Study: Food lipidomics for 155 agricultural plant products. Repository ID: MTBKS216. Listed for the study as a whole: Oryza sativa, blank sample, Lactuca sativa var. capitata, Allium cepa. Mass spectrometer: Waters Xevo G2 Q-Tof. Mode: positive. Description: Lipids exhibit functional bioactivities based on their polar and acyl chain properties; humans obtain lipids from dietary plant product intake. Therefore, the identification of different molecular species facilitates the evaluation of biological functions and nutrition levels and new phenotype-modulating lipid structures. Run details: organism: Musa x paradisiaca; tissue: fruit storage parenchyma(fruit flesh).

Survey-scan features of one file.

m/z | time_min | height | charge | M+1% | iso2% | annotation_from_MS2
890.6755 | 7.65 | 1.4e3 | - | - | - |
984.8297 | 7.66 | 2.9e3 | 1 | 66 | 20 |
792.7054 | 7.66 | 1.9e3 | 1 | 42 | - |
868.7384 | 7.68 | 1.6e5 | 1 | 63 | 21 | TG 52:6, C55H94O6 [M+NH4]+
910.7764 | 7.68 | 1.6e4 | 1 | 45 | 12 |
909.7661 | 7.68 | 1.4e4 | - | - | - | C57H101N2O6+
873.6943 | 7.68 | 5.8e3 | 1 | 77 | - |
882.7559 | 7.68 | 3.5e3 | - | - | - |
938.7860 | 7.68 | 3.4e3 | - | - | - |
924.7703 | 7.68 | 1.8e3 | 1 | 68 | 26 |
998.8484 | 7.68 | 1.6e3 | - | - | - |
970.8042 | 7.68 | 1.1e3 | - | - | - |
942.7812 | 7.70 | 1.4e3 | 1 | 30 | - |
894.7540 | 7.72 | 4.3e4 | 1 | 60 | 27 | C57H100NO6+
536.4441 | 7.73 | 1.2e3 | - | - | - |
950.7893 | 7.73 | 1.1e3 | - | - | - |
936.7924 | 7.74 | 4.5e3 | 1 | 53 | - |
935.7836 | 7.74 | 4.0e3 | - | - | - |
857.7514 | 7.74 | 2.3e3 | - | - | - |
899.7068 | 7.74 | 1.9e3 | 1 | 75 | 14 |
856.7374 | 7.77 | 2.7e3 | - | - | - |
880.7181 | 7.80 | 1.8e4 | 1 | 66 | 25 |
819.7229 | 7.80 | 2.8e3 | - | - | - |
863.6864 | 7.80 | 1.8e3 | 1 | 86 | - |
922.7563 | 7.81 | 4.4e3 | 1 | 52 | 13 |
921.7452 | 7.81 | 4.4e3 | - | - | - |
971.5924 | 7.81 | 2.0e3 | 1 | 46 | 15 |
969.5987 | 7.82 | 1.2e3 | - | - | - |
849.6921 | 7.84 | 1.8e3 | 1 | 61 | - |
844.7379 | 7.85 | 2.9e4 | 1 | 61 | - | TG 50:4, C53H94O6 [M+NH4]+
885.7676 | 7.85 | 4.3e3 | - | - | - |
872.7767 | 7.85 | 1.9e3 | - | - | - |
886.7759 | 7.85 | 5.2e3 | 1 | 40 | - |
766.6486 | 7.85 | 5.0e3 | 1 | 57 | - |
847.7478 | 7.85 | 1.5e3 | - | - | - |
960.8237 | 7.85 | 1.3e3 | 1 | 81 | - |
768.7105 | 7.90 | 1.6e3 | - | - | - |
147.9316 | 7.90 | 1.3e3 | - | - | - |
875.7100 | 7.93 | 5.1e3 | 1 | 70 | - |
891.6901 | 7.93 | 2.3e3 | 1 | 64 | - |
870.7535 | 7.94 | 1.4e5 | 1 | 62 | 20 | C55H100NO6+
912.7913 | 7.94 | 1.5e4 | 1 | 51 | 17 |
911.7812 | 7.94 | 1.3e4 | - | - | - | C57H103N2O6+
884.7682 | 7.94 | 2.8e3 | - | - | - |
987.8403 | 7.94 | 2.2e3 | - | - | - |
1001.8645 | 7.94 | 1.3e3 | - | - | - |
896.7696 | 7.99 | 3.6e4 | 1 | 61 | 28 | TG 54:6, C57H98O6 [M+NH4]+
938.8085 | 7.99 | 4.6e3 | 1 | 45 | 64 |
832.7407 | 7.99 | 3.1e3 | 1 | 60 | - |
794.7220 | 7.99 | 1.8e3 | - | - | - |
1012.8528 | 7.99 | 1.3e3 | 1 | 71 | 18 |
901.7183 | 7.99 | 1.2e3 | - | - | - |
941.7805 | 7.99 | 1.2e3 | - | - | - |
924.7938 | 8.01 | 1.3e3 | - | - | - |
937.7970 | 8.02 | 3.7e3 | - | - | - |
858.7623 | 8.04 | 2.3e3 | 1 | 59 | 34 |
699.6362 | 8.06 | 2.1e3 | - | - | - |
641.5871 | 8.07 | 1.7e3 | - | - | - |
820.7374 | 8.08 | 7.9e3 | 1 | 57 | 17 |
658.6125 | 8.08 | 7.3e3 | 1 | 54 | 9 |
862.7769 | 8.08 | 1.6e3 | 1 | 37 | 14 |
642.5818 | 8.08 | 1.6e3 | - | - | - |
391.2822 | 8.09 | 1.6e3 | - | - | - |
861.7636 | 8.10 | 1.5e3 | - | - | - |
782.7217 | 8.11 | 1.7e3 | - | - | - |
922.7781 | 8.12 | 1.8e3 | 1 | 53 | - |
889.8124 | 8.12 | 1.8e3 | - | - | - |
922.7919 | 8.13 | 2.2e3 | 1 | 43 | - |
808.7338 | 8.14 | 1.5e3 | 1 | 45 | - |
682.6445 | 8.16 | 1.4e3 | 1 | 32 | - |
963.8345 | 8.17 | 2.0e3 | - | - | - |
875.7972 | 8.18 | 2.4e3 | - | - | - |
846.7528 | 8.19 | 1.2e5 | 1 | 60 | 19 | TG 50:3, C53H96O6 [M+NH4]+
888.7903 | 8.19 | 1.3e4 | 1 | 47 | 11 |
887.7801 | 8.19 | 1.2e4 | - | - | - | C55H103N2O6+
962.8464 | 8.19 | 3.1e3 | - | - | - |
916.7996 | 8.19 | 3.0e3 | 1 | 52 | 22 |
861.7766 | 8.19 | 2.1e3 | - | - | - |
902.7870 | 8.19 | 1.3e3 | - | - | - |
851.7088 | 8.21 | 4.4e3 | 1 | 66 | - |
860.7710 | 8.21 | 1.8e3 | - | - | - |
988.8647 | 8.21 | 1.4e3 | 1 | 92 | - |
942.8150 | 8.23 | 2.1e3 | 1 | 64 | - |
886.7936 | 8.23 | 1.4e3 | - | - | - |
893.7015 | 8.23 | 1.2e3 | - | - | - |
872.7689 | 8.25 | 9.6e4 | 1 | 62 | 22 | C55H102NO6+
914.8066 | 8.25 | 9.7e3 | - | - | - |
913.7959 | 8.25 | 9.1e3 | - | - | - |
877.7283 | 8.25 | 3.7e3 | 1 | 49 | - |
988.8494 | 8.25 | 1.6e3 | 1 | 79 | - |
1002.8802 | 8.25 | 1.3e3 | - | - | - |
834.7557 | 8.28 | 1.9e3 | 1 | 64 | - |
898.7840 | 8.30 | 1.8e4 | 1 | 68 | 39 | TG 54:5, C57H100O6 [M+NH4]+
903.7518 | 8.30 | 1.1e3 | - | - | - |
796.7402 | 8.33 | 2.8e3 | 1 | 41 | - |
941.8286 | 8.33 | 1.8e3 | - | - | - |
940.8199 | 8.36 | 3.3e3 | - | - | - |
939.8083 | 8.37 | 2.7e3 | - | - | - |
903.7389 | 8.37 | 1.5e3 | - | - | - |
939.8164 | 8.38 | 2.4e3 | - | - | - |
822.7529 | 8.39 | 1.0e4 | 1 | 61 | - | TG 48:1, C51H96O6 [M+NH4]+
864.7909 | 8.39 | 2.2e3 | - | - | - |
924.8096 | 8.39 | 1.8e3 | - | - | - |
763.7087 | 8.40 | 1.7e3 | - | - | - |
762.7157 | 8.41 | 2.2e3 | - | - | - |
863.7812 | 8.41 | 1.8e3 | - | - | - |
849.6627 | 8.46 | 1.1e3 | - | - | - |
889.7940 | 8.48 | 9.2e3 | - | - | - |
853.7244 | 8.48 | 4.3e3 | 1 | 48 | - |
848.7684 | 8.49 | 7.8e4 | 1 | 58 | 18 | TG 50:2, C53H98O6 [M+NH4]+
890.8064 | 8.49 | 1.0e4 | 1 | 46 | 17 |
918.8137 | 8.49 | 2.4e3 | - | - | - |
964.8556 | 8.49 | 2.3e3 | - | - | - |
862.7899 | 8.49 | 1.7e3 | - | - | - |
869.6991 | 8.49 | 1.4e3 | 1 | 62 | - |
978.8755 | 8.49 | 1.3e3 | 1 | 53 | - |
966.8466 | 8.52 | 1.2e3 | 1 | 55 | - |
924.8002 | 8.53 | 7.7e3 | 1 | 63 | - |
810.7522 | 8.53 | 1.6e3 | 1 | 59 | - |
888.7934 | 8.53 | 1.3e3 | - | - | - |
990.8702 | 8.53 | 1.2e3 | 1 | 90 | - |
874.7846 | 8.56 | 4.0e4 | 1 | 58 | 22 | C55H104NO6+
916.8202 | 8.56 | 5.5e3 | 1 | 52 | - |
915.8124 | 8.56 | 5.2e3 | - | - | - |
879.7414 | 8.56 | 2.1e3 | 1 | 60 | 17 |
903.8153 | 8.56 | 1.3e3 | - | - | - |
686.6410 | 8.58 | 1.5e3 | 1 | 46 | - |
810.7373 | 8.58 | 1.3e3 | - | - | - |
902.8126 | 8.61 | 3.5e3 | - | - | - |
836.7689 | 8.61 | 1.5e3 | 1 | 71 | 38 |
836.7443 | 8.63 | 1.3e3 | - | - | - |
941.8303 | 8.68 | 1.9e3 | - | - | - |
903.8054 | 8.68 | 1.1e3 | - | - | - |
900.8003 | 8.69 | 1.1e4 | 1 | 65 | - | TG 54:4, C57H102O6 [M+NH4]+
942.8342 | 8.69 | 2.3e3 | 1 | 40 | - |
862.7811 | 8.73 | 1.9e3 | 1 | 59 | - |
391.2844 | 8.73 | 1.8e3 | 1 | 32 | - |
863.7816 | 8.73 | 1.1e3 | - | - | - |
391.2873 | 8.75 | 1.4e3 | - | - | - |
190.9586 | 8.75 | 1.3e3 | - | - | - |
170.1301 | 8.76 | 1.3e3 | - | - | - |
825.7730 | 8.76 | 3.8e3 | - | - | - |
865.7952 | 8.77 | 1.6e3 | - | - | - |
826.7829 | 8.78 | 1.2e3 | - | - | - |
824.7709 | 8.78 | 7.5e3 | - | - | - |
968.8488 | 8.81 | 2.2e3 | - | - | - |
855.7332 | 8.82 | 1.1e3 | - | - | - |
850.7852 | 8.83 | 2.1e4 | 1 | 64 | 13 |
926.8172 | 8.83 | 8.1e3 | 1 | 73 | 24 |
892.8246 | 8.83 | 4.6e3 | 1 | 43 | - |
891.8115 | 8.83 | 4.1e3 | - | - | - |
879.8149 | 8.87 | 1.2e3 | - | - | - |
932.8265 | 8.87 | 1.2e3 | - | - | - |
904.8414 | 8.89 | 1.3e3 | - | - | - |
698.6816 | 8.90 | 1.5e3 | - | - | - |
877.8039 | 8.91 | 8.2e3 | - | - | - |
790.7444 | 8.91 | 2.2e3 | - | - | - |
170.1282 | 8.92 | 1.2e3 | - | - | - |
876.8003 | 8.94 | 1.5e4 | - | - | - | TG 52:2, C55H102O6 [M+NH4]+
881.7550 | 8.94 | 1.4e3 | 1 | 52 | - |
878.8098 | 8.95 | 3.4e3 | - | - | - |
917.8274 | 8.95 | 2.8e3 | - | - | - |
904.8247 | 8.96 | 2.1e3 | - | - | - |
944.8456 | 8.99 | 1.5e3 | 1 | 31 | - |
918.8578 | 8.99 | 1.6e3 | - | - | - |
838.7855 | 8.99 | 1.3e3 | - | - | - |
952.8322 | 9.00 | 5.4e3 | 1 | 73 | 22 |
943.8486 | 9.00 | 1.3e3 | - | - | - |
944.8562 | 9.00 | 1.3e3 | 1 | 39 | - |
994.8731 | 9.01 | 1.4e3 | - | - | - |
391.2836 | 9.02 | 2.0e3 | - | - | - |
149.9313 | 9.03 | 1.5e3 | - | - | - |
397.3821 | 9.04 | 1.6e3 | - | - | - |
147.9320 | 9.04 | 1.2e3 | - | - | - |
692.6310 | 9.07 | 2.5e3 | 1 | 53 | - |
169.1346 | 9.07 | 1.1e3 | - | - | - |
943.8355 | 9.11 | 1.7e3 | - | - | - |
902.8182 | 9.11 | 9.4e3 | 1 | 74 | 20 |
944.8604 | 9.11 | 1.8e3 | 1 | 53 | - |
409.3824 | 9.13 | 1.5e3 | - | - | - |
943.8497 | 9.14 | 2.3e3 | 1 | 87 | - |
706.6541 | 9.15 | 1.1e3 | - | - | - |
969.8650 | 9.15 | 1.3e3 | - | - | - |
928.8328 | 9.16 | 4.8e3 | 1 | 77 | 33 |
706.6453 | 9.16 | 1.2e3 | - | - | - |
147.9365 | 9.19 | 1.1e3 | - | - | - |
188.9589 | 9.21 | 1.3e3 | - | - | - |
853.8045 | 9.23 | 1.4e3 | 1 | 29 | - |
170.1296 | 9.25 | 1.3e3 | - | - | - |
852.8027 | 9.26 | 2.0e3 | - | - | - |
956.8555 | 9.28 | 1.2e3 | - | - | - |
190.9581 | 9.29 | 1.2e3 | - | - | - |
954.8492 | 9.30 | 4.8e3 | 1 | 65 | - |
878.8175 | 9.30 | 3.9e3 | 1 | 65 | - |
919.8369 | 9.30 | 1.2e3 | - | - | - |
995.8616 | 9.31 | 1.4e3 | - | - | - |
996.8884 | 9.31 | 1.2e3 | - | - | - |
904.8305 | 9.35 | 1.9e3 | - | - | - |
427.3814 | 9.35 | 1.1e3 | - | - | - |
818.7743 | 9.39 | 5.0e3 | 1 | 59 | 16 |
545.5091 | 9.39 | 1.6e3 | - | - | - |
860.8155 | 9.39 | 1.3e3 | 1 | 51 | - |
906.8505 | 9.40 | 1.2e3 | - | - | - |
946.8666 | 9.41 | 1.5e3 | - | - | - |
188.9562 | 9.42 | 1.1e3 | - | - | - |
945.8630 | 9.43 | 1.3e3 | - | - | - |
946.8904 | 9.43 | 1.1e3 | 1 | 44 | - |
904.8361 | 9.43 | 6.2e3 | 1 | 60 | - |
906.8349 | 9.44 | 1.5e3 | - | - | - |
694.6499 | 9.45 | 1.4e3 | - | - | - |
1021.8689 | 9.45 | 1.2e3 | - | - | - |
980.8611 | 9.47 | 2.5e3 | - | - | - |
930.8410 | 9.47 | 1.7e3 | 1 | 82 | - |
981.8708 | 9.48 | 2.0e3 | - | - | - |
188.9587 | 9.49 | 1.2e3 | - | - | - |
149.0240 | 9.51 | 1.1e3 | - | - | - |
968.8610 | 9.57 | 1.2e3 | - | - | - |
930.8483 | 9.60 | 4.7e3 | 1 | 63 | - |
409.3823 | 9.60 | 1.7e3 | - | - | - |
972.8916 | 9.60 | 1.2e3 | - | - | - |
391.2842 | 9.62 | 2.0e3 | - | - | - |
956.8636 | 9.62 | 2.8e3 | 1 | 70 | - |
391.2814 | 9.67 | 1.8e3 | - | - | - |
994.8735 | 9.71 | 1.2e3 | - | - | - |
994.8888 | 9.72 | 1.3e3 | - | - | - |
880.8287 | 9.75 | 1.1e3 | - | - | - |
188.9560 | 9.77 | 1.2e3 | - | - | - |
982.8796 | 9.78 | 3.1e3 | - | - | - |
944.8658 | 9.84 | 1.1e3 | - | - | - |
147.9320 | 9.84 | 1.1e3 | - | - | - |
149.9313 | 9.85 | 1.4e3 | - | - | - |
933.8658 | 9.91 | 1.8e3 | - | - | - |
932.8668 | 9.93 | 2.9e3 | - | - | - |
1008.9031 | 9.96 | 1.4e3 | 1 | 53 | - |
149.0234 | 9.96 | 1.2e3 | - | - | - |
188.9558 | 9.97 | 1.2e3 | - | - | - |
170.1294 | 10.00 | 1.4e3 | - | - | - |
996.8990 | 10.03 | 1.3e3 | 1 | 54 | - |
190.9578 | 10.07 | 1.4e3 | - | - | - |
169.1331 | 10.07 | 1.1e3 | - | - | - |
958.8818 | 10.08 | 2.3e3 | - | - | - |
959.8835 | 10.10 | 1.4e3 | - | - | - |
147.9315 | 10.11 | 1.2e3 | - | - | - |
984.8943 | 10.12 | 2.1e3 | - | - | - |
188.9593 | 10.12 | 1.1e3 | - | - | - |
171.1478 | 10.16 | 1.2e3 | - | - | - |
1010.9061 | 10.28 | 1.1e3 | 1 | 66 | 32 |
169.1341 | 10.31 | 1.2e3 | - | - | - |
170.1294 | 10.34 | 1.6e3 | - | - | - |
972.8977 | 10.34 | 1.5e3 | - | - | - |
391.2838 | 10.37 | 2.3e3 | - | - | - |
147.9319 | 10.38 | 1.3e3 | - | - | - |
960.8945 | 10.39 | 2.0e3 | 1 | 60 | - |
170.1296 | 10.57 | 1.5e3 | - | - | - |
149.0239 | 10.59 | 1.2e3 | - | - | - |
170.1305 | 10.74 | 1.6e3 | - | - | - |
170.1285 | 10.93 | 1.2e3 | - | - | - |
190.9577 | 10.93 | 1.2e3 | - | - | - |
149.9318 | 10.97 | 1.3e3 | - | - | - |
190.9576 | 11.03 | 1.3e3 | - | - | - |
190.9605 | 11.04 | 1.1e3 | - | - | - |
391.2836 | 11.07 | 2.2e3 | 1 | 31 | - |
147.9329 | 11.11 | 1.5e3 | - | - | - |
391.2872 | 11.11 | 1.8e3 | - | - | - |
169.1333 | 11.16 | 1.3e3 | - | - | - |
188.9592 | 11.19 | 1.2e3 | - | - | - |
170.1300 | 11.25 | 1.5e3 | - | - | - |
391.2870 | 11.33 | 1.8e3 | - | - | - |
170.1309 | 11.38 | 1.2e3 | - | - | - |
190.9586 | 11.41 | 1.1e3 | - | - | - |
147.9334 | 11.43 | 1.4e3 | - | - | - |
391.2846 | 11.49 | 2.1e3 | - | - | - |
170.1261 | 11.51 | 1.1e3 | - | - | - |
391.2825 | 11.53 | 1.6e3 | - | - | - |
391.2871 | 11.58 | 1.9e3 | - | - | - |
149.9334 | 11.60 | 1.4e3 | - | - | - |
391.2846 | 11.61 | 1.7e3 | - | - | - |
391.2853 | 11.69 | 1.9e3 | - | - | - |
190.9591 | 11.83 | 1.3e3 | - | - | - |
169.1349 | 11.93 | 1.3e3 | - | - | - |
149.0248 | 11.96 | 1.1e3 | - | - | - |
188.9598 | 12.07 | 1.4e3 | - | - | - |
170.1286 | 12.12 | 1.6e3 | - | - | - |
188.9566 | 12.13 | 1.9e3 | - | - | - |
147.9306 | 12.17 | 1.5e3 | - | - | - |
170.1260 | 12.18 | 1.2e3 | - | - | - |
170.1274 | 12.27 | 1.5e3 | - | - | - |
190.9547 | 12.29 | 1.1e3 | - | - | - |
171.1479 | 12.29 | 1.3e3 | - | - | - |
391.2844 | 12.32 | 2.0e3 | - | - | - |
149.9298 | 12.36 | 1.3e3 | - | - | - |
190.9559 | 12.49 | 1.2e3 | - | - | - |
391.2836 | 12.52 | 2.0e3 | - | - | - |
170.1303 | 12.56 | 1.1e3 | - | - | - |
188.9572 | 12.64 | 1.2e3 | - | - | - |
170.1285 | 12.69 | 1.8e3 | - | - | - |
170.1315 | 12.73 | 1.5e3 | - | - | - |
149.9303 | 12.75 | 1.1e3 | - | - | - |
170.1278 | 12.77 | 1.4e3 | - | - | - |
190.9546 | 12.78 | 1.2e3 | - | - | - |
147.9282 | 12.84 | 1.2e3 | - | - | - |
188.9585 | 12.93 | 1.7e3 | - | - | - |
149.9305 | 12.93 | 1.3e3 | - | - | - |
147.9308 | 13.03 | 1.2e3 | - | - | - |
190.9569 | 13.16 | 1.3e3 | - | - | - |
190.9537 | 13.28 | 1.3e3 | - | - | - |
144.9826 | 13.40 | 1.5e3 | - | - | - |
149.9299 | 13.45 | 1.5e3 | - | - | - |
144.9816 | 13.57 | 1.2e3 | - | - | - |
144.9785 | 13.69 | 1.5e3 | - | - | - |
188.9575 | 13.69 | 1.2e3 | - | - | - |
147.9313 | 13.95 | 1.4e3 | - | - | - |
146.9810 | 13.97 | 1.2e3 | - | - | - |
170.1250 | 14.01 | 1.1e3 | - | - | - |
